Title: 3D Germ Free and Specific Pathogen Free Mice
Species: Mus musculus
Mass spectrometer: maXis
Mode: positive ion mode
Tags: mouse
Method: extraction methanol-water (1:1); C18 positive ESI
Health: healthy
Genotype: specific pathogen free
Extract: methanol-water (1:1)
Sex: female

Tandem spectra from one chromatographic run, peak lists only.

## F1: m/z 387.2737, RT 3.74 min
+++ (over 25%) at m/z 196.139; 205.132.
++ (5 to 25%) at m/z 107.058; 110.077; 126.043; 129.110; 134.959; 149.043; 165.060; 176.156; 178.125; 179.118; 181.017; 188.959; 195.113; 197.128; 206.132; 207.140; 208.143; 225.935; 242.076; 258.132; 267.044; 272.927; 279.006; 282.921; 290.050; 301.102; 322.917; 365.224.
+ (up to 5%) at m/z 174.999; 207.037; 207.830; 302.169.

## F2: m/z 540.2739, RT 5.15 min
+++ (over 25%) at m/z 233.192.
++ (5 to 25%) at m/z 99.074; 116.022; 137.143; 139.885; 151.082; 162.024; 170.033; 170.976; 175.021; 179.055; 187.057; 228.041; 233.053; 234.194; 261.062; 261.091; 290.050; 302.933; 308.087; 310.813; 337.209; 338.983; 342.160; 344.724; 349.019; 354.436; 393.166; 400.930; 408.761; 409.384; 414.848; 437.091; 446.908; 489.782; 501.082.

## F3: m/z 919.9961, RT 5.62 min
+++ (over 25%) at m/z 82.954; 142.953; 204.090; 256.872; 274.095; 275.755; 292.101; 341.308; 348.135; 365.231; 366.135; 416.810; 419.896; 420.209; 566.550; 583.202; 631.311; 631.950; 654.795; 674.128; 722.148; 724.784; 731.516; 746.794; 757.534; 765.890; 821.298; 824.891; 839.370; 841.548; 854.806; 872.360; 873.951; 882.901; 904.914; 911.108.

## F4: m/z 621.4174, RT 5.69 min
+++ (over 25%) at m/z 621.418.
++ (5 to 25%) at m/z 177.030; 186.956; 192.923; 201.949; 232.996; 308.121; 323.161; 323.275; 327.708; 329.953; 333.026; 354.948; 364.176; 373.202; 390.935; 425.216; 427.149; 429.251; 430.974; 431.222; 443.062; 448.952; 449.001; 459.118; 496.678; 509.034; 510.713; 524.206; 524.721; 533.908; 545.151; 551.281; 556.901; 577.117; 583.024.

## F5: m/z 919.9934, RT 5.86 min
+++ (over 25%) at m/z 126.066; 135.005; 186.077; 202.054; 204.085; 205.091; 228.098; 260.106; 264.268; 275.089; 283.132; 292.099; 344.178; 345.141; 366.134; 366.185; 401.292; 403.233; 413.298; 443.271; 454.148; 533.720; 547.511; 548.529; 557.144; 587.227; 606.203; 627.561; 665.962; 691.293; 703.029; 728.106; 767.320; 799.275; 849.843; 874.692.

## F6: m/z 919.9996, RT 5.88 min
+++ (over 25%) at m/z 102.069; 168.070; 169.094; 187.002; 187.141; 196.114; 201.139; 204.090; 205.088; 274.091; 278.110; 292.106; 307.133; 321.219; 367.148; 374.196; 417.898; 421.269; 458.802; 545.053; 550.535; 590.052; 601.879; 640.232; 718.818; 728.599; 731.903; 741.128; 745.382; 762.756; 772.521; 802.386; 803.219; 888.437; 891.177; 917.159.

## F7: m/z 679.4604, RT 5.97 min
+++ (over 25%) at m/z 679.456.
++ (5 to 25%) at m/z 110.081; 119.091; 139.091; 142.941; 155.048; 175.002; 222.898; 237.110; 278.183; 288.931; 307.911; 315.156; 326.180; 339.090; 342.050; 348.002; 352.026; 368.990; 375.152; 386.987; 404.073; 417.123; 419.232; 453.784; 460.964; 471.044; 475.195; 483.258; 484.063; 495.049; 496.989; 520.957; 570.318; 655.045; 659.290.

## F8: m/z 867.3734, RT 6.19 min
+++ (over 25%) at m/z 453.168; 454.171.
++ (5 to 25%) at m/z 454.219; 455.169.

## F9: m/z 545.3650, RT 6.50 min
+++ (over 25%) at m/z 545.369.
++ (5 to 25%) at m/z 73.948; 99.053; 107.093; 107.107; 111.091; 151.003; 154.129; 157.057; 194.095; 209.136; 249.157; 264.895; 269.845; 285.068; 312.898; 324.219; 337.102; 349.074; 373.093; 375.029; 382.927; 385.272; 388.028; 408.263; 415.119; 415.245; 430.203; 441.015; 447.130; 447.202; 479.216; 487.243; 490.165; 504.326; 543.676.

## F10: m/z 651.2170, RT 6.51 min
+++ (over 25%) at m/z 337.103.
++ (5 to 25%) at m/z 101.115; 134.934; 144.072; 154.927; 185.795; 212.114; 215.109; 259.113; 280.123; 297.790; 329.236; 333.215; 335.144; 336.357; 337.244; 338.108; 339.082; 339.111; 354.080; 358.173; 362.179; 369.185; 376.130; 380.178; 393.229; 395.120; 413.218; 436.758; 491.376; 492.915; 519.343; 537.225; 592.189; 649.405; 649.440.

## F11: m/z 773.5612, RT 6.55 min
+++ (over 25%) at m/z 274.093; 385.272; 386.271; 628.533.
++ (5 to 25%) at m/z 117.097; 121.029; 133.112; 135.123; 148.012; 159.123; 168.068; 175.142; 197.045; 204.088; 221.139; 246.248; 251.178; 264.307; 265.280; 275.102; 312.322; 341.301; 366.136; 377.439; 389.303; 392.299; 393.287; 400.655; 436.202; 445.250; 548.531; 549.544; 629.542; 635.525; 676.293; 711.580.

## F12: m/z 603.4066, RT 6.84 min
+++ (over 25%) at m/z 603.407.
++ (5 to 25%) at m/z 86.108; 158.978; 163.077; 171.105; 180.894; 181.046; 185.078; 196.064; 203.177; 215.056; 227.129; 229.159; 239.279; 264.268; 274.094; 279.199; 281.208; 283.041; 290.359; 317.677; 323.121; 323.675; 330.246; 339.313; 348.187; 366.657; 368.192; 406.241; 409.074; 419.273; 459.262; 467.508; 475.446; 477.216; 491.191.

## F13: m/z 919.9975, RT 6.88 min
+++ (over 25%) at m/z 204.087; 274.094; 275.097; 292.105; 366.142; 367.146; 548.537; 710.588.
++ (5 to 25%) at m/z 93.054; 144.068; 145.853; 157.095; 170.974; 203.053; 204.125; 215.057; 222.095; 293.107; 295.112; 355.122; 368.144; 406.262; 454.153; 496.327; 498.227; 503.860; 547.521; 566.545; 583.194; 584.201; 657.230; 658.249; 701.504; 711.598; 728.621; 784.549.

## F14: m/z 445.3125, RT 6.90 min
+++ (over 25%) at m/z 445.315.
++ (5 to 25%) at m/z 97.978; 125.104; 155.016; 157.988; 170.914; 175.037; 178.029; 180.908; 181.052; 182.150; 182.937; 184.079; 185.075; 192.965; 194.129; 208.941; 216.043; 220.129; 237.154; 245.133; 272.097; 272.156; 281.199; 286.178; 315.238; 319.239; 335.141; 339.196; 341.132; 344.164; 385.191; 387.238; 405.169; 419.050; 437.175.

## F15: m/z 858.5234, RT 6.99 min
+++ (over 25%) at m/z 208.001; 651.536; 673.525; 858.520.
++ (5 to 25%) at m/z 120.974; 175.150; 185.081; 207.819; 209.000; 211.154; 249.026; 267.298; 321.035; 330.347; 354.181; 360.045; 394.232; 398.661; 439.168; 479.321; 526.275; 544.338; 648.387; 651.611; 652.651; 659.280; 661.512; 674.505; 675.508; 729.604; 758.531; 764.214; 767.410; 772.491; 773.529; 856.615.

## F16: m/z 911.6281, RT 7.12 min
+++ (over 25%) at m/z 175.140; 204.088; 651.542; 814.648; 911.624.
++ (5 to 25%) at m/z 65.093; 86.088; 117.104; 164.931; 186.083; 235.943; 366.174; 437.894; 447.236; 455.726; 478.333; 482.176; 539.301; 546.531; 599.220; 629.605; 649.506; 652.547; 653.561; 688.241; 703.316; 727.577; 756.529; 782.556; 798.996; 832.658; 832.695; 833.669; 833.732; 834.277; 846.754.

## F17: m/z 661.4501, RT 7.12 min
+++ (over 25%) at m/z 661.452.
++ (5 to 25%) at m/z 86.104; 140.073; 182.064; 185.081; 215.182; 268.277; 274.096; 278.114; 286.188; 301.137; 303.207; 306.208; 319.224; 327.194; 366.056; 366.262; 375.068; 378.289; 389.106; 400.178; 403.170; 420.035; 422.900; 435.294; 442.845; 461.152; 463.341; 477.169; 499.176; 508.762; 536.360; 592.747; 599.386; 619.456; 655.605.

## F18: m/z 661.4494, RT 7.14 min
+++ (over 25%) at m/z 661.450.
++ (5 to 25%) at m/z 97.075; 116.088; 131.085; 184.084; 196.984; 204.898; 242.083; 247.035; 263.168; 274.081; 281.172; 291.190; 304.829; 310.117; 312.150; 312.203; 321.213; 329.236; 335.014; 340.292; 344.910; 367.244; 376.239; 377.853; 378.189; 383.192; 390.291; 396.263; 408.280; 565.477; 601.388; 617.186; 628.867; 645.557; 658.373.

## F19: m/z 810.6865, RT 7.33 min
+++ (over 25%) at m/z 184.077; 264.271.
++ (5 to 25%) at m/z 59.062; 121.103; 125.008; 175.102; 175.150; 178.117; 205.121; 247.213; 262.044; 265.279; 282.280; 291.234; 335.257; 342.308; 349.205; 417.282; 421.239; 466.024; 467.211; 515.375; 548.542; 554.311; 571.440; 577.534; 613.605; 630.623; 632.632; 647.979; 673.509; 673.568; 675.323; 710.605; 771.517; 792.681.

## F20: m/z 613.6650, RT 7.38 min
+++ (over 25%) at m/z 186.078; 204.088; 274.091; 292.101; 548.542.
++ (5 to 25%) at m/z 112.042; 121.033; 123.049; 140.075; 145.052; 152.075; 167.036; 172.069; 185.045; 197.045; 238.072; 242.285; 250.099; 256.079; 264.266; 265.277; 267.282; 275.098; 276.093; 292.142; 293.114; 303.958; 344.226; 363.197; 374.236; 447.344; 490.336; 522.378; 522.791; 528.513; 549.644.

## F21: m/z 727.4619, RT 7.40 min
+++ (over 25%) at m/z 184.077; 727.457.
++ (5 to 25%) at m/z 86.104; 124.094; 125.008; 157.167; 186.088; 204.094; 210.974; 227.090; 249.145; 255.167; 256.086; 261.178; 262.249; 292.231; 323.250; 364.259; 389.929; 396.215; 411.107; 424.925; 479.285; 548.526; 585.521.
+ (up to 5%) at m/z 121.105; 159.119; 165.091; 177.176; 196.058; 291.232; 295.281; 361.283; 417.273; 477.225; 583.015.

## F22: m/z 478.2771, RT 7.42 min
+++ (over 25%) at m/z 341.304; 478.277.
++ (5 to 25%) at m/z 97.108; 109.110; 123.133; 133.109; 147.128; 149.136; 155.014; 161.139; 185.084; 187.153; 189.132; 190.965; 194.997; 201.103; 212.056; 222.109; 227.106; 249.271; 265.177; 272.150; 276.202; 277.213; 293.171; 310.309; 331.223; 341.239; 368.209; 377.103; 421.201; 422.218; 443.109; 455.264; 475.315; 476.175.

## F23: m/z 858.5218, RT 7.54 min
+++ (over 25%) at m/z 208.000.
++ (5 to 25%) at m/z 93.094; 110.027; 119.092; 189.988; 191.969; 209.001; 209.022; 221.227; 227.183; 291.148; 313.267; 340.173; 388.250; 405.740; 438.338; 453.182; 487.268; 574.250; 579.109; 599.502; 602.527; 651.531; 652.539; 656.128; 673.520; 674.517; 675.513; 677.564; 713.493; 757.533; 771.485; 771.508; 787.434; 792.579; 858.525.

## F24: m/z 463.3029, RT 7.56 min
+++ (over 25%) at m/z 463.302.
++ (5 to 25%) at m/z 95.056; 105.076; 107.095; 128.051; 129.092; 156.075; 160.018; 164.120; 179.014; 186.085; 187.933; 199.095; 216.084; 227.066; 229.105; 239.092; 241.196; 244.865; 250.181; 257.226; 292.116; 293.119; 293.184; 308.222; 337.159; 340.232; 353.216; 357.143; 359.204; 364.225; 382.277; 401.089; 403.273; 406.273; 411.180.

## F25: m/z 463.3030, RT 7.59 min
+++ (over 25%) at m/z 463.300.
++ (5 to 25%) at m/z 80.953; 105.007; 111.050; 134.077; 142.068; 164.928; 175.079; 175.956; 179.092; 184.075; 207.198; 237.148; 243.216; 272.157; 281.166; 289.023; 293.174; 294.148; 325.180; 336.194; 338.165; 351.188; 356.760; 365.182; 372.305; 377.196; 396.996; 397.178; 406.234; 408.919; 411.088; 422.242; 437.208; 451.252; 460.261.

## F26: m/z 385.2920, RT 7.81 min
+++ (over 25%) at m/z 385.293.
++ (5 to 25%) at m/z 324.329; 325.328.
+ (up to 5%) at m/z 85.107; 93.949; 94.073; 107.056; 137.136; 151.084; 174.086; 181.177; 183.055; 193.086; 208.172; 212.163; 231.993; 253.196; 254.086; 268.898; 288.954; 295.188; 298.250; 312.832; 324.047; 324.273; 326.335; 327.079; 327.222; 331.215; 336.306; 343.327; 348.291; 363.296; 369.257; 381.314; 383.238.

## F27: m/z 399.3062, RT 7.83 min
+++ (over 25%) at m/z 399.307.
++ (5 to 25%) at m/z 47.009; 95.095; 100.993; 101.946; 107.054; 108.095; 118.934; 119.894; 121.116; 125.010; 125.070; 138.099; 161.136; 167.107; 170.078; 193.086; 227.126; 243.095; 275.227; 275.277; 283.256; 295.202; 296.290; 298.219; 310.316; 313.211; 321.227; 332.210; 339.216; 359.253; 361.227; 364.153; 365.296.

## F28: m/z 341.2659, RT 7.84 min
+++ (over 25%) at m/z 341.267.
++ (5 to 25%) at m/z 87.036; 95.105; 106.097; 107.090; 109.107; 116.120; 123.124; 147.120; 164.928; 203.957; 240.230; 261.255; 267.086; 282.279; 283.265; 327.121; 328.236.
+ (up to 5%) at m/z 338.039.

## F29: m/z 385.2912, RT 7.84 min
+++ (over 25%) at m/z 385.290.
++ (5 to 25%) at m/z 324.326.
+ (up to 5%) at m/z 115.118; 117.075; 119.090; 137.136; 142.134; 143.093; 153.091; 155.063; 158.122; 164.094; 197.064; 200.767; 207.177; 214.147; 233.193; 251.052; 255.113; 267.145; 276.270; 282.252; 283.245; 296.295; 299.703; 306.200; 313.214; 322.267; 323.267; 324.390; 325.387; 339.342; 340.166; 349.282; 367.121; 383.272.

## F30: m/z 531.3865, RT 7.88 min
+++ (over 25%) at m/z 531.385.
++ (5 to 25%) at m/z 83.057; 94.958; 100.126; 123.051; 125.028; 136.093; 136.941; 143.021; 144.022; 161.030; 183.179; 205.117; 214.040; 236.132; 237.196; 238.143; 242.290; 244.140; 253.202; 260.125; 261.152; 278.157; 281.115; 297.235; 300.943; 301.181; 319.195; 329.217; 344.219; 365.197; 396.278; 407.231; 471.328; 511.558; 529.384.

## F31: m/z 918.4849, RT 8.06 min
+++ (over 25%) at m/z 204.088; 274.093; 292.104; 366.140.
++ (5 to 25%) at m/z 79.969; 127.045; 130.987; 167.041; 184.073; 187.133; 234.199; 252.245; 256.083; 257.047; 264.267; 275.098; 292.142; 293.106; 293.150; 367.190; 368.142; 408.251; 418.138; 454.149; 532.542; 537.389; 546.517; 547.519; 548.538; 548.596; 549.535; 550.544; 564.545; 657.236; 658.230; 734.574.

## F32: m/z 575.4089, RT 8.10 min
+++ (over 25%) at m/z 575.408.
++ (5 to 25%) at m/z 99.053; 116.079; 129.033; 133.095; 140.075; 147.118; 154.949; 160.123; 176.119; 177.109; 194.963; 205.126; 225.082; 227.033; 238.106; 243.073; 256.092; 267.070; 269.098; 285.186; 293.212; 303.120; 363.231; 369.135; 401.204; 405.200; 409.247; 434.261; 460.266; 463.267; 464.230; 516.325; 516.389; 555.419; 573.474.

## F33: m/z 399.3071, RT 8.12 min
+++ (over 25%) at m/z 399.307.
++ (5 to 25%) at m/z 95.091; 97.055; 101.069; 106.996; 107.060; 109.070; 112.063; 123.051; 123.086; 153.060; 162.107; 163.133; 164.982; 165.096; 175.158; 179.086; 184.076; 195.077; 213.070; 232.142; 244.159; 275.095; 283.262; 285.109; 313.081; 320.010; 322.222; 331.215; 339.227; 341.091; 354.930; 357.218; 367.186; 379.318; 397.234.

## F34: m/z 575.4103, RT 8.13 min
+++ (over 25%) at m/z 575.410.
++ (5 to 25%) at m/z 109.108; 135.121; 143.055; 143.084; 179.075; 183.125; 185.087; 209.085; 259.222; 267.126; 280.166; 308.110; 311.250; 327.183; 335.232; 339.218; 345.164; 368.189; 369.166; 377.269; 390.228; 392.288; 392.323; 397.245; 401.209; 404.197; 405.212; 465.228; 513.534; 514.305; 514.336; 516.334; 525.368; 553.066; 573.337.

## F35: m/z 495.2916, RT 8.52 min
+++ (over 25%) at m/z 139.077; 183.071; 185.083; 323.154; 435.271; 436.270; 495.292.
++ (5 to 25%) at m/z 111.089; 111.987; 115.908; 123.087; 133.093; 137.066; 138.067; 145.043; 167.074; 168.077; 177.065; 184.071; 184.881; 195.063; 208.137; 209.085; 232.748; 233.197; 279.162; 317.150; 333.277; 381.145; 382.153; 383.164; 384.173; 413.323; 433.251; 437.341; 493.276.

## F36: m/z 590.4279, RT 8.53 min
+++ (over 25%) at m/z 70.942; 87.052; 101.107; 108.093; 115.086; 116.082; 117.099; 130.167; 133.107; 137.111; 157.122; 167.033; 175.134; 195.174; 231.165; 233.183; 233.212; 241.100; 251.192; 265.099; 292.225; 335.221; 357.207; 389.329; 418.271; 426.308; 453.356; 473.775; 512.352; 534.329; 538.244; 554.343; 586.601; 587.401; 588.357; 590.426.

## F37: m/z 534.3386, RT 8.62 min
+++ (over 25%) at m/z 534.338.
++ (5 to 25%) at m/z 89.013; 143.020; 282.276; 307.110; 329.216; 422.219; 423.219.
+ (up to 5%) at m/z 66.992; 87.034; 115.033; 133.036; 221.115; 222.114; 223.742; 226.055; 236.157; 239.086; 241.125; 262.146; 282.828; 311.136; 320.134; 322.279; 363.185; 364.172; 374.232; 391.296; 420.247; 475.221; 476.314; 478.273; 479.278; 497.278; 498.470; 501.412.

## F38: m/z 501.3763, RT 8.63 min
+++ (over 25%) at m/z 501.374.
++ (5 to 25%) at m/z 100.066; 109.070; 133.091; 149.063; 151.043; 151.077; 151.099; 165.053; 169.089; 180.077; 186.104; 189.107; 193.053; 195.064; 197.082; 215.048; 225.144; 230.096; 239.181; 254.152; 255.132; 255.180; 290.220; 416.295; 429.297; 473.857.
+ (up to 5%) at m/z 145.078; 157.070; 179.041; 284.126; 299.305; 309.231; 399.840; 442.214; 443.331.

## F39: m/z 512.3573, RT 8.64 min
+++ (over 25%) at m/z 127.045; 144.066; 200.131; 238.146; 239.152; 266.143; 284.151; 294.206; 382.223; 438.283.
++ (5 to 25%) at m/z 99.051; 108.058; 109.037; 115.923; 126.062; 163.154; 182.084; 183.105; 199.876; 201.134; 210.077; 256.195; 256.713; 267.143; 282.171; 283.176; 290.136; 295.208; 322.202; 326.160; 340.210; 354.229; 383.216; 396.275; 397.273; 400.242.

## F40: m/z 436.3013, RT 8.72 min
+++ (over 25%) at m/z 212.053; 324.175; 436.304.
++ (5 to 25%) at m/z 91.064; 131.010; 145.030; 149.099; 151.013; 154.993; 157.017; 158.025; 161.100; 169.024; 180.987; 189.003; 195.043; 199.067; 201.007; 215.076; 217.098; 224.950; 225.048; 239.085; 244.025; 251.056; 257.216; 261.158; 278.236; 297.148; 317.960; 325.155; 325.186; 333.722; 375.297; 419.264; 434.372.
